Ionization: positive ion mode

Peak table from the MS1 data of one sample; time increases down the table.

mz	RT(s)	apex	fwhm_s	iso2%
454.314	707	2.2e1	5	-
309.223	707	1.4e1	4	-
158.969	708	3.2e1	4	-
141.001	708	2.0e1	6	-
490.275	708	1.7e1	5	-
478.310	708	1.6e1	3	-
660.486	708	9.1e0	7	-
630.495	709	1.0e1	3	-
110.025	710	2.1e1	6	-
165.989	710	1.4e1	6	-
111.525	711	3.1e1	8	-
128.959	711	2.4e1	10	-
115.969	711	2.1e1	7	-
113.020	711	1.8e1	8	-
100.016	712	1.4e1	3	-
586.460	712	1.2e1	4	-
113.970	712	4.3e1	10	-
143.966	712	3.4e1	16	-
102.095	712	1.3e1	10	-
158.970	713	3.0e1	2	-
533.387	713	2.8e1	7	-
497.353	713	1.8e1	7	-
137.973	714	1.1e1	6	-
572.450	714	3.5e1	14	-
534.397	714	1.2e1	3	-
112.523	715	1.8e1	9	-
616.463	715	1.0e1	4	-
505.311	715	8.1e0	4	-
291.264	715	5.7e1	7	-
529.416	715	2.8e1	5	-
511.390	715	2.5e1	3	-
498.408	716	5.2e1	8	-
446.321	716	3.8e1	7	-
455.230	716	1.5e1	6	-
158.971	716	3.1e1	3	-
111.524	716	2.7e1	5	-
469.390	716	1.8e1	3	-
128.956	716	1.7e1	5	-
115.972	717	2.0e1	10	-
184.991	717	2.9e1	7	-
